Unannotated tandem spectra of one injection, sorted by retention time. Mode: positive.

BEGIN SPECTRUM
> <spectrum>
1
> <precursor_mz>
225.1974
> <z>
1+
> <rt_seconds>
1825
#m/z;rel_int
225.196;100.0
143.117;3.0
106.138;2.9
100.113;30.8
85.102;3.0
71.087;6.8
70.961;2.7
57.071;17.7
END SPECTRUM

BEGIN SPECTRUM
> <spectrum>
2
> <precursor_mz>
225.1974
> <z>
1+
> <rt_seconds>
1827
#m/z;rel_int
225.196;100.0
110.931;3.1
100.113;34.3
83.087;4.5
71.087;6.5
64.952;2.8
57.071;12.2
END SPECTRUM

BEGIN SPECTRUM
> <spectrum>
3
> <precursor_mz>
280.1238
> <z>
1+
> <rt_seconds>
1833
#m/z;rel_int
280.123;14.2
262.113;18.0
245.087;3.4
196.065;100.0
61.027;2.8
END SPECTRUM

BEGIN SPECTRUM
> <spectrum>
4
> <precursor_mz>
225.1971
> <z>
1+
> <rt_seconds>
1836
#m/z;rel_int
225.196;100.0
204.059;3.7
143.118;3.8
100.113;21.1
85.102;5.6
71.087;10.9
57.071;18.2
END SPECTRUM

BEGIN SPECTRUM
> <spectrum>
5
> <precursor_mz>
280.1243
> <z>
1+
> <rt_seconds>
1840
#m/z;rel_int
280.125;11.1
262.113;14.2
245.088;3.9
196.065;100.0
130.048;3.2
129.840;2.8
122.967;2.8
END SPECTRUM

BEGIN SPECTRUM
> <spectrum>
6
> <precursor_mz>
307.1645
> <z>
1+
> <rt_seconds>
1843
#m/z;rel_int
307.163;100.0
194.080;7.7
176.068;95.0
154.085;15.7
126.092;9.0
103.875;6.5
74.876;5.9
72.955;5.9
END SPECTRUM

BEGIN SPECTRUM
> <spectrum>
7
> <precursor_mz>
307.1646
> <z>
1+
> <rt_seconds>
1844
#m/z;rel_int
307.163;88.1
194.079;10.0
176.068;100.0
154.086;25.7
126.092;12.8
99.070;6.4
END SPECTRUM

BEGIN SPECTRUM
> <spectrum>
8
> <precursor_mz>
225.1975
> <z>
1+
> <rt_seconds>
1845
#m/z;rel_int
225.196;100.0
121.066;4.4
100.113;21.4
85.102;3.6
71.087;11.5
65.031;2.0
57.071;5.3
END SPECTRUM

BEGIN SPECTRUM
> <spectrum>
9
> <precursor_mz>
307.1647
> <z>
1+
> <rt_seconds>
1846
#m/z;rel_int
307.163;100.0
214.058;6.7
194.080;15.6
176.068;84.6
154.085;29.2
140.924;6.1
126.092;9.3
106.868;6.2
END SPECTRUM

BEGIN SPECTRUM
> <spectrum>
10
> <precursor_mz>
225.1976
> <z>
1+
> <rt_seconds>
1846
#m/z;rel_int
225.196;100.0
143.119;7.1
121.065;3.9
100.113;37.2
85.102;4.2
83.087;3.8
71.086;11.9
57.071;16.2
END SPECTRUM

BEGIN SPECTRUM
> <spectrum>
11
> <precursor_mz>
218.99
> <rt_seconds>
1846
#m/z;rel_int
190.963;65.5
187.952;3.1
172.952;100.0
154.942;19.2
110.140;3.5
67.921;3.0
END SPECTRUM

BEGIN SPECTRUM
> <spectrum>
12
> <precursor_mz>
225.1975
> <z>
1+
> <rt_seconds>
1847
#m/z;rel_int
225.196;100.0
143.118;4.3
121.065;6.6
100.113;23.6
87.022;2.4
85.102;3.8
71.086;11.8
57.071;14.3
END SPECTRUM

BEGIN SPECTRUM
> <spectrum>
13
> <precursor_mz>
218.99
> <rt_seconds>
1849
#m/z;rel_int
190.963;61.5
172.953;100.0
154.942;25.4
132.050;3.8
68.939;3.5
END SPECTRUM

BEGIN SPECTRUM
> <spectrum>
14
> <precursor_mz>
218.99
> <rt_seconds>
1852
#m/z;rel_int
190.963;58.8
172.953;100.0
154.942;27.8
136.932;5.6
END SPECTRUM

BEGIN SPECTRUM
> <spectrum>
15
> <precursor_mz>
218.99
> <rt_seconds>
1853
#m/z;rel_int
198.230;3.5
195.970;6.1
190.963;57.7
178.944;2.9
172.953;100.0
154.942;18.2
121.110;3.4
63.974;2.6
END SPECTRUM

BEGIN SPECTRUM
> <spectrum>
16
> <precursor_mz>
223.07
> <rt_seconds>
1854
#m/z;rel_int
205.026;26.1
199.998;39.9
183.215;24.3
150.937;27.1
149.024;100.0
115.057;23.4
54.964;23.8
END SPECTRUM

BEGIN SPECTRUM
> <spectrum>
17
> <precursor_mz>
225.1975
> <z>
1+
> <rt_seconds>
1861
#m/z;rel_int
225.196;100.0
217.005;2.7
100.113;27.8
85.102;10.6
83.087;2.7
71.086;4.6
57.071;6.2
END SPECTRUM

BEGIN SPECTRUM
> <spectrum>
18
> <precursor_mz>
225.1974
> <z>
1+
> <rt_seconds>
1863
#m/z;rel_int
225.196;100.0
131.111;3.2
119.056;2.9
100.113;34.0
85.102;5.2
71.087;7.5
57.071;16.6
END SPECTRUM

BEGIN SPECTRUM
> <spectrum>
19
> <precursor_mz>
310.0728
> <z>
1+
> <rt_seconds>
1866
#m/z;rel_int
286.409;2.2
284.638;2.2
264.065;26.0
254.081;15.1
236.071;100.0
140.797;2.3
126.340;2.1
98.328;2.2
63.302;2.0
END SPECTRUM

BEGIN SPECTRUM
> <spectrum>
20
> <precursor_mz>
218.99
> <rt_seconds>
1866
#m/z;rel_int
195.969;6.9
190.963;52.4
172.953;100.0
154.942;18.1
136.931;3.1
109.029;3.3
80.092;3.4
END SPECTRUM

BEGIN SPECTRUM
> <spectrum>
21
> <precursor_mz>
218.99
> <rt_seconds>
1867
#m/z;rel_int
195.968;4.7
190.964;54.7
172.953;100.0
154.942;18.0
136.932;3.5
113.871;4.1
END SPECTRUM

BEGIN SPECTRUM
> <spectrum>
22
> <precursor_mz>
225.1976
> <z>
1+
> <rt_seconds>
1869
#m/z;rel_int
225.196;100.0
183.019;2.8
143.118;3.5
101.921;2.8
100.113;29.4
85.102;3.5
83.086;2.8
71.087;13.9
57.071;16.0
END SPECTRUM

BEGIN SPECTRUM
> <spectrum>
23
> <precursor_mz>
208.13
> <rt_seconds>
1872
#m/z;rel_int
208.133;100.0
190.123;19.6
164.937;2.2
143.997;20.8
125.987;7.6
120.982;4.5
120.081;40.1
102.971;10.0
84.961;35.4
73.055;1.8
71.050;5.4
52.941;1.8
END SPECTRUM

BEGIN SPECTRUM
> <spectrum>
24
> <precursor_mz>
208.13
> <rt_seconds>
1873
#m/z;rel_int
208.133;100.0
190.122;19.0
178.832;1.7
178.137;1.7
162.007;1.7
143.997;9.4
125.986;2.5
120.981;2.1
120.081;42.4
116.036;1.7
102.971;2.3
84.961;23.5
81.977;1.7
71.050;7.4
END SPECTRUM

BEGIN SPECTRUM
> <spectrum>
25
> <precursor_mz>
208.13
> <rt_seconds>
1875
#m/z;rel_int
208.133;100.0
190.123;23.8
162.006;1.7
143.997;10.1
125.986;2.0
120.981;2.7
120.081;41.0
102.971;6.8
84.961;20.5
74.029;1.3
71.050;6.5
END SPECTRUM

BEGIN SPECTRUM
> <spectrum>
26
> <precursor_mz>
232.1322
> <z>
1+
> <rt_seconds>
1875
#m/z;rel_int
232.131;100.0
186.149;27.2
142.936;5.6
138.925;6.1
132.103;7.7
86.097;38.7
END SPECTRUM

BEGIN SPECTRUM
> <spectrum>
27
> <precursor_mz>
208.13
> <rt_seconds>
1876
#m/z;rel_int
208.133;100.0
190.123;20.7
162.007;1.2
143.997;8.3
120.981;2.1
120.081;35.8
102.971;4.5
84.960;11.3
71.050;4.8
END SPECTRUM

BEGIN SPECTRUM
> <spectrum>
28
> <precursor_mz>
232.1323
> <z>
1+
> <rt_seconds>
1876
#m/z;rel_int
232.131;100.0
186.150;24.0
132.103;11.3
86.097;48.2
END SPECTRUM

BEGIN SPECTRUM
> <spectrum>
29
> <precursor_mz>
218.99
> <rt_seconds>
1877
#m/z;rel_int
190.964;66.0
172.953;100.0
154.942;25.4
136.932;4.7
51.966;2.5
END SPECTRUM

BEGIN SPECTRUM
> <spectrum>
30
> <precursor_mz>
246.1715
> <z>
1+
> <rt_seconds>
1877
#m/z;rel_int
200.165;35.5
133.575;3.4
132.102;37.0
123.455;3.5
91.395;2.9
86.097;100.0
60.776;2.9
51.119;3.1
END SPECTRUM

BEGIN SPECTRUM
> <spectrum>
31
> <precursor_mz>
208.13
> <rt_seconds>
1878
#m/z;rel_int
208.133;100.0
190.123;20.4
184.969;1.1
143.997;7.4
135.053;1.0
134.021;1.0
125.986;1.9
120.981;1.4
120.081;36.2
102.971;1.7
84.961;15.6
71.050;6.6
END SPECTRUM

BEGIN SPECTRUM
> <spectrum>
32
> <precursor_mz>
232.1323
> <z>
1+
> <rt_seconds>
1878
#m/z;rel_int
232.131;100.0
227.026;4.3
186.149;29.7
132.103;18.4
97.882;3.8
86.097;45.3
END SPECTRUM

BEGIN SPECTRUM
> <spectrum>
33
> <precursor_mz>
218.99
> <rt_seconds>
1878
#m/z;rel_int
213.980;4.1
195.969;5.0
190.963;64.5
180.080;3.8
172.953;100.0
154.942;24.8
152.906;3.5
127.039;4.3
70.919;3.0
59.886;3.3
55.918;3.3
END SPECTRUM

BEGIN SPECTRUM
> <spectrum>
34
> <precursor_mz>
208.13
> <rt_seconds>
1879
#m/z;rel_int
208.133;100.0
190.123;16.4
149.096;1.1
143.997;5.6
125.987;0.9
123.955;0.7
120.981;1.2
120.081;28.5
102.971;1.9
84.961;9.2
71.050;6.2
57.027;0.7
END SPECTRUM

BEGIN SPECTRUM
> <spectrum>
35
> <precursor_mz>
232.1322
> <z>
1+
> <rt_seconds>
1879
#m/z;rel_int
232.131;100.0
215.205;5.0
186.149;35.0
132.102;22.4
86.097;59.0
62.039;4.2
59.077;4.2
END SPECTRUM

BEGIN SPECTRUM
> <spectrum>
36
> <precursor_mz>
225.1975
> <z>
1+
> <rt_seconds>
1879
#m/z;rel_int
225.196;100.0
213.853;3.1
100.113;31.8
85.102;4.4
83.087;3.5
71.086;7.0
64.073;2.7
57.071;13.8
END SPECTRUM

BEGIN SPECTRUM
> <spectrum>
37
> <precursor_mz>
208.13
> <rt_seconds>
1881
#m/z;rel_int
208.133;100.0
190.123;17.6
184.970;1.3
143.997;5.3
120.981;1.3
120.081;30.2
118.027;0.7
106.913;0.7
102.971;4.0
93.070;0.7
84.960;10.3
71.050;5.6
END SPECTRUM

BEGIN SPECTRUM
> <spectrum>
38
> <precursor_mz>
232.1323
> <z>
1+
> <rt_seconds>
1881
#m/z;rel_int
232.131;100.0
191.800;4.4
186.150;30.2
132.102;14.5
86.097;61.1
END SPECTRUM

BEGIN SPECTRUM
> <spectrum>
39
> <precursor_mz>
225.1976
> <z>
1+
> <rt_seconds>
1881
#m/z;rel_int
225.196;100.0
121.066;4.0
101.950;3.2
100.113;30.2
85.102;4.1
71.086;4.7
57.071;13.1
END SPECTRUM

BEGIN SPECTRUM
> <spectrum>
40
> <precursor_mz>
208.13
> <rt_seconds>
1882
#m/z;rel_int
208.133;100.0
190.123;16.8
170.074;0.7
143.997;5.1
120.981;0.9
120.081;32.6
102.971;1.9
84.961;10.2
71.050;4.8
END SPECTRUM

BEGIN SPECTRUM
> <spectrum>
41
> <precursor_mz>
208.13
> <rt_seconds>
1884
#m/z;rel_int
208.133;100.0
190.123;17.8
187.775;0.9
143.997;5.8
138.091;0.8
125.986;1.0
120.981;0.9
120.081;32.4
102.971;3.6
97.965;0.8
84.960;10.3
71.050;4.9
69.028;0.9
END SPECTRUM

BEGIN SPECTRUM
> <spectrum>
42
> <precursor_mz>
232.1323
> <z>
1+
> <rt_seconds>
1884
#m/z;rel_int
232.131;100.0
192.033;6.0
186.150;33.6
178.036;6.3
132.103;11.2
120.070;5.5
114.134;6.1
86.097;74.9
56.892;5.2
END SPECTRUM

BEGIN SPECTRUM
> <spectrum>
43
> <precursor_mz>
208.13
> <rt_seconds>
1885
#m/z;rel_int
208.133;100.0
190.123;16.4
143.997;6.5
138.091;1.4
125.987;1.5
120.981;1.2
120.081;29.8
102.971;5.6
99.128;1.1
84.961;15.7
71.050;5.3
66.960;0.9
END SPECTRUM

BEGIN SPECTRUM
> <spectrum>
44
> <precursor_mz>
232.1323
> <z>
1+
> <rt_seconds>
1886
#m/z;rel_int
232.131;100.0
186.149;24.2
132.102;8.3
120.099;4.1
86.097;53.0
END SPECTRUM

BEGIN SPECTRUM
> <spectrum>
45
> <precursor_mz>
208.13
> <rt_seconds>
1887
#m/z;rel_int
208.133;100.0
190.123;15.9
143.997;9.6
125.987;3.0
120.981;2.6
120.081;32.2
105.042;1.3
102.971;5.5
84.961;20.9
71.050;7.1
END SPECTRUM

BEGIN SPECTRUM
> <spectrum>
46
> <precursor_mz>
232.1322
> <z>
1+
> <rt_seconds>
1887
#m/z;rel_int
232.131;100.0
208.965;6.5
186.150;20.0
166.814;5.9
132.102;6.9
86.097;49.9
END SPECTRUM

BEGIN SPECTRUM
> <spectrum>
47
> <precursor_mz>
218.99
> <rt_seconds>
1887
#m/z;rel_int
190.963;57.6
172.953;100.0
154.942;20.5
109.029;3.9
END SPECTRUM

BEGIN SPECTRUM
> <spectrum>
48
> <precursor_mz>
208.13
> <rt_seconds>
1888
#m/z;rel_int
208.133;100.0
196.765;2.0
190.123;16.9
143.997;12.3
126.021;1.9
125.986;2.6
120.981;2.0
120.081;35.6
102.971;4.6
84.961;27.1
71.050;3.8
END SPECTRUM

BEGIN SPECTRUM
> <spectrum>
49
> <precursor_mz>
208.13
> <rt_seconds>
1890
#m/z;rel_int
208.134;100.0
190.123;18.4
184.971;3.6
149.060;3.1
143.998;15.3
120.982;3.8
120.081;33.7
102.971;11.5
84.961;34.4
75.961;2.5
71.050;3.5
END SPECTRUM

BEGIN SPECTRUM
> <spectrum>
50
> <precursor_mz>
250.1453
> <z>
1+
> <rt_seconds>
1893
#m/z;rel_int
232.043;100.0
226.955;18.4
208.134;8.1
203.940;5.6
191.108;17.5
149.096;28.2
133.065;22.5
126.003;3.6
112.077;16.5
102.888;4.2
100.077;9.4
70.066;7.9
END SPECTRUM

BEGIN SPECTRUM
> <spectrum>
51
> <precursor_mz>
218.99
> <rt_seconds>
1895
#m/z;rel_int
190.963;60.0
172.953;100.0
154.942;26.3
153.008;4.0
109.029;7.8
67.911;3.4
58.990;3.4
END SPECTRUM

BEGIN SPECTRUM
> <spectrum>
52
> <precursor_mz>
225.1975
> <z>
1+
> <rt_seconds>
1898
#m/z;rel_int
225.196;100.0
143.118;3.3
129.961;3.1
121.065;19.5
100.113;36.7
95.086;3.6
93.071;3.7
71.087;4.6
61.041;3.0
57.071;14.3
END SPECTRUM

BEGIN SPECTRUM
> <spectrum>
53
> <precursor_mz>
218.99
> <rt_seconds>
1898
#m/z;rel_int
195.969;5.2
190.963;65.2
172.953;100.0
154.942;24.2
109.029;8.0
END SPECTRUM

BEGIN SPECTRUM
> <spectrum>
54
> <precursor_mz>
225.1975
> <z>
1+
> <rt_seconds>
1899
#m/z;rel_int
225.196;100.0
177.194;3.0
121.065;6.4
100.113;29.6
85.102;3.7
71.087;11.5
57.071;11.8
END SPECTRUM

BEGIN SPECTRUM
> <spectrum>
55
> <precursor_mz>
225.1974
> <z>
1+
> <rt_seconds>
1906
#m/z;rel_int
225.196;100.0
100.113;33.6
71.086;5.9
57.071;18.5
54.014;2.7
END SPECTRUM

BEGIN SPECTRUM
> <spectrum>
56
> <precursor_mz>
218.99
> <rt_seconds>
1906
#m/z;rel_int
198.864;3.1
190.963;63.5
172.952;100.0
154.942;19.8
147.107;3.3
127.039;5.0
109.029;14.1
93.109;3.9
81.034;3.1
END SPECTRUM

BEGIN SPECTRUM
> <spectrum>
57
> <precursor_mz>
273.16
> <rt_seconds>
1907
#m/z;rel_int
256.133;100.0
240.755;2.3
217.098;12.1
214.123;15.9
200.071;3.1
188.071;27.4
146.060;20.4
69.071;27.3
END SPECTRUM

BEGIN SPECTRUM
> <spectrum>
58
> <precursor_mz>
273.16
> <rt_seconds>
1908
#m/z;rel_int
256.133;100.0
217.098;13.1
214.123;19.4
200.071;3.3
196.111;2.4
188.071;35.4
178.970;2.1
146.060;17.3
144.081;3.2
143.074;2.4
130.065;4.7
69.071;31.9
END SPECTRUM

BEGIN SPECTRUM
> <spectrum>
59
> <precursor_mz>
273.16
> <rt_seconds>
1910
#m/z;rel_int
256.133;100.0
217.097;10.8
214.123;18.2
200.071;2.4
188.071;29.1
146.060;20.7
144.081;2.9
130.065;6.4
69.071;31.6
END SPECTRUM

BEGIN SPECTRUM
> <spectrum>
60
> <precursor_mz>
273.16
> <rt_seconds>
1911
#m/z;rel_int
256.133;100.0
217.097;10.9
214.123;19.2
200.144;2.2
200.071;2.6
188.071;34.1
146.060;21.8
144.081;5.0
130.065;7.9
69.071;26.4
END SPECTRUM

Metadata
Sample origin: Streptomyces coelicolor
Acquired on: Diones UltiMate 3000
Preparation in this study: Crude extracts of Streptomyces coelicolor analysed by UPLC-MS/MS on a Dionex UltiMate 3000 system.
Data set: Streptomyces data August 2019
